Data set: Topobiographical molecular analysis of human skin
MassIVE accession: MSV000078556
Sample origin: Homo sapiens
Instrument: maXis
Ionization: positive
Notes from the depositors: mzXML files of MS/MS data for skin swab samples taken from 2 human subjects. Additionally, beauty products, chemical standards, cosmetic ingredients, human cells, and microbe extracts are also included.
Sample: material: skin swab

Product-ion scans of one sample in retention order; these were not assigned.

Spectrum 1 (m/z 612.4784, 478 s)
133.085,9 / 177.110,8 / 221.137,7 / 265.164,6 / 269.285,4 / 309.188,4 / 313.308,14 / 314.313,3 / 357.335,10 / 371.226,13 / 372.227,4 / 507.423,3 / 595.477,100 / 596.481,30 / 597.478,6.

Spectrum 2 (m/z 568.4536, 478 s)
133.084,14 / 177.110,10 / 221.136,6 / 225.255,4 / 269.284,4 / 309.191,3 / 313.309,10 / 327.200,17 / 357.334,9 / 551.451,100 / 552.455,37 / 553.455,7.

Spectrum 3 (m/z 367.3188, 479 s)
145.100,3 / 147.112,5 / 159.114,5 / 255.209,4 / 365.134,100.

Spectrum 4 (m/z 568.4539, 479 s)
133.085,11 / 177.111,10 / 221.137,6 / 265.162,3 / 313.309,12 / 327.200,18 / 328.203,3 / 357.336,7 / 551.451,100 / 552.454,32 / 553.454,6.

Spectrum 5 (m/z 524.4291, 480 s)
133.085,9 / 177.111,12 / 265.160,3 / 283.172,16 / 284.179,3 / 313.309,14 / 357.336,4 / 507.423,100 / 508.426,26 / 509.428,5.

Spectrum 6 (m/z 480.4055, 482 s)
133.084,16 / 177.110,7 / 239.147,19 / 313.308,5 / 463.398,100 / 464.401,26 / 465.402,4.

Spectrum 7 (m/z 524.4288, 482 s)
89.059,3 / 133.085,19 / 177.110,13 / 283.173,23 / 313.311,13 / 357.332,4 / 365.133,3 / 419.367,4 / 463.395,4 / 507.423,100 / 508.428,31 / 509.429,8.

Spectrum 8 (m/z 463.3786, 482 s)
97.102,13 / 105.036,11 / 105.068,9 / 113.060,10 / 113.131,11 / 117.091,10 / 133.085,75 / 141.162,12 / 142.167,10 / 151.093,9 / 169.195,10 / 170.922,11 / 177.111,54 / 195.119,20 / 221.135,16 / 239.148,100 / 241.152,9 / 305.166,9 / 313.308,22 / 314.312,11 / 339.154,10 / 341.274,13 / 365.133,18 / 383.306,9 / 419.363,46 / 443.352,15 / 444.658,11 / 461.299,9.

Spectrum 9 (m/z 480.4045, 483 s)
133.085,18 / 177.089,5 / 177.110,7 / 239.147,26 / 313.307,7 / 463.398,100 / 464.401,25 / 465.404,7.

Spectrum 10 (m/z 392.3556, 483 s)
133.085,38 / 134.088,4 / 141.164,5 / 151.095,100 / 152.097,12 / 155.178,8 / 313.306,7 / 375.344,87 / 376.347,30.

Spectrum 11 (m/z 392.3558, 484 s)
133.085,19 / 151.095,100 / 152.099,10 / 225.256,4 / 313.309,5 / 375.345,53 / 376.348,12.

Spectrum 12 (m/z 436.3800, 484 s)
133.084,12 / 134.085,4 / 151.096,7 / 177.110,8 / 195.120,36 / 196.122,4 / 197.128,3 / 313.307,5 / 375.346,3 / 419.371,100 / 420.375,30 / 421.377,5.

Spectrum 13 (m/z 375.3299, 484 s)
89.058,6 / 97.102,8 / 99.115,6 / 107.066,6 / 111.116,7 / 125.134,8 / 127.147,9 / 133.084,43 / 134.086,6 / 141.165,7 / 149.054,5 / 151.095,100 / 152.098,8 / 155.178,10 / 169.198,7 / 181.009,6 / 183.212,7 / 223.242,7 / 225.258,4 / 267.156,8 / 270.282,5 / 313.307,5 / 337.100,5 / 359.282,6 / 360.285,5.

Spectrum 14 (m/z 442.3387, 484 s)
95.085,100 / 111.120,84 / 127.107,96 / 133.105,88 / 159.989,76 / 197.123,76 / 208.223,96 / 229.138,92 / 251.196,76 / 313.210,80 / 388.364,80 / 394.251,80 / 399.074,88 / 439.310,56.

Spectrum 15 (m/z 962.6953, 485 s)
121.063,32 / 135.112,32 / 137.095,35 / 161.137,36 / 171.112,39 / 173.150,58 / 174.134,32 / 221.150,38 / 231.194,100 / 275.184,33 / 337.096,32 / 365.130,32 / 366.132,32 / 385.255,32 / 405.324,56 / 405.370,36 / 408.296,36 / 412.224,61 / 412.325,33 / 490.274,35 / 493.314,35 / 503.326,41 / 504.793,32 / 887.262,32 / 912.706,32 / 945.708,61 / 946.694,33 / 960.637,38.

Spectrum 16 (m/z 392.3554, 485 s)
89.059,7 / 109.100,7 / 111.120,7 / 117.092,7 / 129.069,7 / 133.086,25 / 143.084,7 / 145.098,7 / 149.024,6 / 150.027,6 / 151.094,100 / 152.098,19 / 169.198,8 / 199.144,7 / 247.122,7 / 251.051,7 / 252.050,6 / 313.313,10 / 331.171,7 / 335.212,6 / 346.213,7 / 353.296,9 / 356.277,6 / 357.344,6 / 360.247,10 / 375.345,83 / 376.348,25 / 377.312,6.

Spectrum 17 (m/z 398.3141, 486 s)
109.096,60 / 139.074,74 / 204.141,60 / 225.102,57 / 242.190,77 / 288.287,54 / 299.163,49 / 338.108,100 / 355.182,69 / 396.374,54.

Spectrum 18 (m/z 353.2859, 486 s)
113.077,70 / 147.082,54 / 161.127,59 / 195.216,62 / 247.201,51 / 304.267,62 / 311.299,68 / 312.327,54 / 313.293,38 / 325.933,54 / 331.302,100 / 332.306,43 / 337.323,54 / 351.212,100.

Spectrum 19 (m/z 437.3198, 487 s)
107.081,41 / 108.087,39 / 132.006,36 / 143.084,43 / 152.099,34 / 171.081,34 / 173.131,41 / 177.167,38 / 185.095,36 / 185.135,66 / 196.122,36 / 198.149,36 / 201.123,43 / 211.116,36 / 215.151,36 / 227.140,39 / 233.122,36 / 238.990,43 / 254.192,36 / 283.208,61 / 293.227,38 / 296.901,39 / 309.208,39 / 334.313,36 / 353.196,39 / 367.274,38 / 419.363,54 / 420.373,100.

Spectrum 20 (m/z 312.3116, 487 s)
105.033,55 / 123.115,30 / 149.057,100 / 152.150,30 / 161.127,34 / 173.029,31 / 209.119,28 / 215.177,28 / 217.120,32 / 229.204,27 / 269.047,27 / 290.692,27 / 310.275,30 / 310.307,28.

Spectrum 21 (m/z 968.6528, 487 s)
95.085,41 / 111.082,44 / 128.063,37 / 155.078,37 / 159.115,37 / 163.069,37 / 173.149,69 / 183.112,36 / 227.096,39 / 237.158,42 / 282.246,34 / 289.245,37 / 298.675,34 / 346.247,37 / 361.218,37 / 397.321,37 / 505.342,37 / 508.354,37 / 511.371,34 / 543.410,44 / 576.794,41 / 586.412,41 / 668.979,41 / 677.992,34 / 963.735,100 / 964.418,39 / 964.738,51 / 965.630,41.

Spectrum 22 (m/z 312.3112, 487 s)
105.030,23 / 111.076,42 / 121.101,28 / 141.980,33 / 149.056,100 / 150.032,32 / 157.027,32 / 245.067,28 / 262.162,28 / 272.256,32 / 279.990,28 / 310.135,30 / 310.303,30.

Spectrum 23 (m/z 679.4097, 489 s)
147.114,7 / 150.061,3 / 156.072,4 / 185.130,3 / 197.078,5 / 279.195,3 / 287.258,3 / 303.262,3 / 337.101,45 / 338.104,13 / 339.165,3 / 365.134,100 / 365.230,3 / 366.138,19 / 369.127,3 / 391.292,3 / 402.217,3 / 437.326,3 / 449.327,4 / 455.351,3 / 457.039,3 / 559.398,3 / 624.491,3 / 640.456,5 / 656.449,3 / 668.957,3 / 675.974,3 / 676.484,7.

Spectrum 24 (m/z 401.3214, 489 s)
95.080,23 / 105.068,35 / 107.042,21 / 107.089,21 / 119.087,23 / 122.069,27 / 126.026,22 / 133.103,21 / 135.119,25 / 145.100,29 / 151.106,22 / 158.105,24 / 161.119,23 / 175.114,33 / 198.140,22 / 199.146,27 / 201.125,26 / 210.138,21 / 243.166,22 / 257.193,22 / 263.196,23 / 271.200,25 / 285.260,24 / 291.266,100 / 292.268,24 / 299.276,29 / 399.058,22 / 399.304,38.

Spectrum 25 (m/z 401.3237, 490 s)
91.053,23 / 93.070,24 / 105.074,27 / 109.098,24 / 119.098,23 / 121.061,24 / 133.068,29 / 133.102,27 / 145.099,37 / 149.094,26 / 155.085,23 / 157.102,29 / 159.112,24 / 163.074,48 / 168.085,31 / 173.128,24 / 197.129,26 / 205.104,28 / 208.214,35 / 215.115,24 / 253.204,31 / 291.267,100 / 299.149,26 / 309.267,28 / 311.291,26 / 365.320,78 / 366.329,24 / 399.236,24.

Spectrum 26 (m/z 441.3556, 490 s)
95.082,50 / 107.083,50 / 111.113,41 / 121.103,100 / 135.084,41 / 135.117,52 / 143.110,48 / 147.087,41 / 147.116,43 / 148.119,46 / 149.095,83 / 149.144,46 / 151.138,57 / 157.100,46 / 161.099,50 / 162.105,54 / 167.143,43 / 173.125,48 / 173.144,52 / 198.059,46 / 227.126,48 / 233.082,89 / 257.189,41 / 269.229,41 / 347.702,57 / 425.373,63 / 439.305,52 / 439.359,67.

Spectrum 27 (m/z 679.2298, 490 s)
105.037,4 / 117.093,4 / 149.093,3 / 183.098,3 / 213.160,3 / 214.110,4 / 225.869,3 / 235.883,4 / 239.143,4 / 261.181,3 / 276.200,4 / 297.209,4 / 311.285,3 / 333.176,5 / 335.128,3 / 337.102,48 / 338.106,10 / 365.135,100 / 366.136,33 / 367.134,8 / 369.288,3 / 383.220,4 / 436.296,4 / 465.884,4 / 608.238,3 / 621.281,4 / 640.350,3 / 676.456,5.

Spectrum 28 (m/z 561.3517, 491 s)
117.052,50 / 119.081,65 / 123.937,52 / 135.118,57 / 139.055,52 / 157.120,65 / 187.110,48 / 197.131,55 / 203.074,57 / 209.113,52 / 210.115,57 / 221.152,55 / 228.209,52 / 229.135,55 / 233.082,55 / 261.107,100 / 262.112,60 / 291.849,50 / 303.210,55 / 310.310,50 / 322.717,63 / 337.110,50 / 365.132,80 / 365.306,57 / 393.245,55 / 521.314,55 / 523.393,65 / 559.362,78.

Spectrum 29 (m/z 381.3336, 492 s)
105.067,30 / 111.118,25 / 118.074,26 / 119.082,22 / 121.098,46 / 125.132,23 / 131.086,51 / 133.101,56 / 135.117,23 / 144.091,21 / 145.101,100 / 147.113,43 / 159.115,36 / 161.135,30 / 165.161,23 / 167.179,28 / 189.160,26 / 199.148,38 / 201.164,24 / 217.197,25 / 232.082,22 / 255.209,22 / 260.244,23 / 261.259,60 / 269.226,22 / 275.267,30 / 321.134,23 / 367.266,22.

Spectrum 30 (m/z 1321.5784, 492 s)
105.031,62 / 115.052,52 / 121.063,64 / 155.075,57 / 177.090,74 / 178.090,57 / 181.099,57 / 212.148,55 / 221.099,60 / 229.102,64 / 238.145,55 / 245.129,74 / 247.144,100 / 249.161,57 / 250.170,57 / 253.960,57 / 365.134,74 / 389.187,67 / 417.240,60 / 444.725,64 / 497.910,57 / 587.284,60 / 653.920,55 / 745.336,74 / 896.470,55 / 1145.547,55 / 1317.665,76 / 1318.668,71.

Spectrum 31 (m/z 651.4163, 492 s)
105.031,6 / 111.081,6 / 149.059,7 / 165.126,6 / 177.091,6 / 178.094,6 / 191.110,9 / 213.108,6 / 226.117,5 / 227.072,8 / 281.245,6 / 282.283,7 / 297.885,6 / 311.296,14 / 318.169,6 / 327.252,7 / 337.103,100 / 338.102,22 / 339.109,11 / 340.118,6 / 366.131,6 / 377.181,6 / 449.239,6 / 457.392,6 / 484.371,6 / 516.310,6 / 635.595,6 / 649.432,8.

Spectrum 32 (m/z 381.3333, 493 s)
115.053,31 / 119.079,31 / 123.117,46 / 129.064,34 / 131.085,55 / 132.008,28 / 133.099,100 / 137.128,29 / 145.101,47 / 148.119,31 / 157.101,51 / 159.115,45 / 161.135,34 / 162.904,35 / 171.120,40 / 173.131,41 / 187.145,30 / 199.147,28 / 200.155,26 / 227.174,28 / 233.225,81 / 235.239,28 / 241.191,51 / 248.246,30 / 261.254,30 / 275.271,29 / 297.255,36 / 342.211,29.

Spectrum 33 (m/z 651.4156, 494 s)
135.112,6 / 138.096,6 / 171.042,7 / 171.099,6 / 203.176,6 / 221.135,6 / 233.085,7 / 236.176,7 / 243.116,7 / 247.176,7 / 257.238,6 / 261.114,7 / 291.201,6 / 303.238,6 / 307.147,6 / 309.165,6 / 311.253,6 / 337.101,100 / 338.105,20 / 339.109,14 / 365.141,7 / 464.336,7 / 467.387,9 / 515.393,18 / 550.916,7 / 617.506,7 / 631.502,7 / 649.442,16.

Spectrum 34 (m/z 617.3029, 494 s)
107.087,31 / 108.062,21 / 142.938,45 / 151.033,23 / 151.076,23 / 159.117,26 / 196.058,42 / 237.085,23 / 249.218,23 / 265.097,48 / 266.104,26 / 279.221,22 / 281.240,94 / 287.191,22 / 310.280,22 / 329.243,24 / 333.064,24 / 337.098,34 / 423.325,23 / 427.331,26 / 497.379,100 / 498.375,29 / 513.376,45 / 537.374,34 / 538.471,75 / 588.938,22 / 614.576,22 / 615.436,48.

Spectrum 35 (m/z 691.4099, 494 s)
97.099,27 / 99.037,26 / 123.081,34 / 125.096,42 / 139.109,26 / 209.074,100 / 217.154,32 / 227.127,61 / 228.137,33 / 256.228,25 / 275.256,28 / 321.126,31 / 341.233,28 / 366.139,26 / 379.199,26 / 391.131,26 / 397.224,48 / 414.216,29 / 415.233,41 / 481.351,40 / 482.316,26 / 483.369,53 / 652.447,33 / 653.461,60 / 654.464,36 / 655.497,26 / 656.473,27 / 689.432,46.

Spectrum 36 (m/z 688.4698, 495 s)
97.099,12 / 107.084,9 / 109.103,5 / 123.080,7 / 125.094,25 / 149.098,6 / 153.088,8 / 171.100,15 / 227.125,100 / 228.129,7 / 269.236,5 / 365.134,9 / 379.010,5 / 397.218,74 / 398.221,20 / 415.229,90 / 416.233,18 / 417.226,9 / 483.365,71 / 484.370,25 / 485.370,6 / 651.441,5 / 653.457,66 / 654.463,27 / 655.449,6 / 671.476,15 / 672.475,9 / 685.450,6.

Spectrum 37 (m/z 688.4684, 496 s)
95.085,11 / 97.100,17 / 107.082,15 / 121.107,10 / 125.094,11 / 135.077,16 / 182.075,10 / 189.109,15 / 227.123,46 / 228.128,21 / 229.129,12 / 249.152,10 / 313.269,10 / 345.308,10 / 350.261,10 / 365.139,10 / 397.217,55 / 398.227,22 / 415.230,100 / 416.237,19 / 417.239,15 / 483.364,43 / 484.371,20 / 485.369,10 / 504.882,12 / 653.464,61 / 654.463,38 / 671.483,16.

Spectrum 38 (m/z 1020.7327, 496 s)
101.024,86 / 105.070,79 / 115.111,79 / 129.076,69 / 137.098,86 / 165.078,93 / 173.155,100 / 249.202,76 / 255.064,72 / 269.191,66 / 275.180,69 / 286.164,86 / 289.239,66 / 295.184,79 / 300.919,97 / 303.224,66 / 311.151,86 / 337.195,66 / 338.112,86 / 339.012,83 / 342.119,97 / 358.198,69 / 365.120,83 / 395.367,69 / 645.372,72 / 713.556,69 / 767.427,69 / 1018.722,79.

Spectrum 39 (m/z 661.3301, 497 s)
147.080,42 / 151.031,42 / 161.135,36 / 167.100,40 / 171.081,36 / 229.126,38 / 239.083,64 / 241.208,45 / 265.106,51 / 287.174,38 / 309.280,51 / 313.274,38 / 317.237,40 / 359.169,43 / 365.133,100 / 371.247,42 / 407.366,53 / 439.381,43 / 469.346,66 / 497.379,66 / 499.402,47 / 510.728,42 / 541.406,98 / 542.415,96 / 581.392,60 / 642.486,49 / 657.433,42 / 657.642,40.

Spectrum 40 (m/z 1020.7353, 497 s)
115.109,24 / 116.121,20 / 166.081,18 / 173.152,100 / 174.155,20 / 231.195,42 / 232.209,18 / 236.812,20 / 247.201,20 / 289.233,54 / 297.676,23 / 305.232,19 / 309.223,18 / 347.291,20 / 364.095,18 / 365.130,36 / 425.336,19 / 494.960,21 / 505.449,25 / 593.411,19 / 603.497,20 / 631.472,29 / 745.473,19 / 789.543,21 / 816.949,24 / 842.161,19 / 983.573,21 / 1003.744,42.

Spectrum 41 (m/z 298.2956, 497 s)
164.078,52 / 179.101,55 / 201.160,50 / 240.236,45 / 257.244,100 / 260.173,45 / 288.692,48.

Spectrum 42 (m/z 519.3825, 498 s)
101.096,9 / 105.029,9 / 105.064,9 / 173.152,31 / 174.158,9 / 177.091,9 / 191.167,9 / 203.170,11 / 231.193,22 / 232.183,10 / 243.171,14 / 269.725,10 / 270.210,9 / 272.709,12 / 299.240,10 / 301.220,9 / 301.703,9 / 327.798,9 / 347.269,9 / 452.854,9 / 463.373,13 / 510.889,100 / 511.395,79 / 511.852,9 / 511.917,21 / 512.387,10 / 513.370,25 / 513.875,31.

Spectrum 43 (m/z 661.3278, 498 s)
119.083,30 / 142.937,57 / 182.088,33 / 237.071,30 / 259.113,31 / 263.193,34 / 269.251,61 / 311.295,30 / 315.288,34 / 325.280,30 / 348.255,40 / 361.286,40 / 365.133,46 / 366.132,51 / 374.276,39 / 375.176,34 / 386.212,30 / 408.362,46 / 428.356,31 / 455.392,33 / 481.342,44 / 541.404,74 / 542.404,100 / 568.450,31 / 576.494,34 / 605.476,43 / 642.471,40 / 659.401,44.

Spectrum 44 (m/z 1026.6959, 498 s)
137.058,35 / 193.094,35 / 198.860,40 / 205.176,42 / 246.823,47 / 275.019,42 / 283.259,36 / 337.105,56 / 339.118,36 / 361.097,36 / 367.220,35 / 389.245,36 / 429.348,38 / 463.382,40 / 478.108,47 / 489.350,35 / 509.278,47 / 575.473,44 / 585.373,36 / 585.845,40 / 657.398,35 / 679.438,38 / 695.456,35 / 737.515,35 / 1021.782,85 / 1022.774,96 / 1023.783,100 / 1024.767,45.

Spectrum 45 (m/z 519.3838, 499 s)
115.112,11 / 143.105,9 / 173.152,58 / 174.155,31 / 177.088,16 / 185.149,11 / 226.040,10 / 231.194,19 / 232.185,10 / 232.206,10 / 233.177,15 / 241.192,9 / 243.175,19 / 269.724,17 / 290.242,10 / 295.228,10 / 297.258,10 / 298.738,18 / 347.282,11 / 429.286,16 / 463.366,9 / 510.891,100 / 511.389,45 / 511.897,17 / 512.390,16 / 513.371,42 / 513.864,20 / 514.366,9.

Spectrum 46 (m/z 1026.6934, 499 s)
99.045,18 / 105.066,18 / 115.071,17 / 120.088,17 / 147.064,17 / 168.093,17 / 177.082,20 / 191.082,18 / 193.110,17 / 243.179,24 / 249.158,20 / 289.230,17 / 317.191,19 / 379.335,17 / 389.215,19 / 406.307,19 / 423.092,18 / 439.368,22 / 474.346,20 / 562.474,17 / 589.450,20 / 622.422,19 / 1021.780,47 / 1022.789,100 / 1023.329,18 / 1023.784,78 / 1024.657,23 / 1024.778,20.

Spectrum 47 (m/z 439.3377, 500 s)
95.087,43 / 105.066,41 / 121.098,49 / 123.117,49 / 127.109,47 / 131.082,63 / 143.088,55 / 145.100,59 / 147.116,53 / 149.095,100 / 149.121,45 / 163.074,45 / 182.099,47 / 185.130,45 / 191.178,47 / 199.147,45 / 203.179,45 / 219.126,53 / 225.105,43 / 244.184,45 / 289.250,47 / 355.269,57 / 369.273,43 / 412.381,43 / 419.366,43 / 421.354,55 / 422.352,67 / 423.370,45.

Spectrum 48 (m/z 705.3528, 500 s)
99.039,4 / 105.031,11 / 163.075,4 / 164.071,4 / 177.048,4 / 178.089,4 / 185.122,5 / 219.138,4 / 239.078,8 / 243.094,4 / 249.215,4 / 260.112,4 / 265.101,5 / 303.193,4 / 309.133,4 / 339.250,5 / 360.172,7 / 364.239,5 / 365.134,100 / 366.141,24 / 367.154,4 / 373.361,4 / 525.399,4 / 585.433,39 / 586.435,10 / 694.450,4 / 703.473,5 / 703.519,8.

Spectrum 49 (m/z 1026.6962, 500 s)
107.085,15 / 117.070,12 / 117.095,14 / 121.062,13 / 156.095,12 / 173.147,13 / 255.230,13 / 269.077,14 / 280.163,13 / 294.184,12 / 313.157,12 / 337.100,14 / 347.280,15 / 366.132,13 / 386.259,13 / 407.294,15 / 449.336,12 / 552.393,19 / 613.467,12 / 630.498,12 / 643.439,12 / 775.577,12 / 787.622,12 / 824.444,13 / 1021.788,30 / 1022.789,100 / 1023.787,19 / 1024.788,15.

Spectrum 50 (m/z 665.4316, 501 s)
109.100,18 / 121.068,19 / 125.088,18 / 153.094,17 / 177.089,43 / 177.125,22 / 183.028,17 / 185.131,18 / 243.954,17 / 249.145,17 / 265.148,28 / 268.158,19 / 279.148,18 / 307.194,18 / 316.292,20 / 325.199,29 / 365.135,100 / 366.129,35 / 369.227,19 / 370.224,17 / 388.248,42 / 542.418,19 / 600.431,35 / 625.486,18 / 626.470,21 / 662.386,19 / 662.489,19 / 663.470,53.

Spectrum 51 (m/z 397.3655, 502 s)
121.063,49 / 121.097,43 / 122.105,43 / 133.096,86 / 137.130,45 / 146.105,45 / 147.115,80 / 149.131,43 / 160.132,51 / 161.130,92 / 163.145,100 / 183.174,43 / 187.151,47 / 195.113,49 / 199.001,43 / 199.074,69 / 203.181,94 / 215.175,55 / 216.181,45 / 217.188,47 / 221.223,47 / 229.188,49 / 235.236,45 / 239.226,45 / 243.175,45 / 258.230,51 / 285.183,47 / 381.371,45.
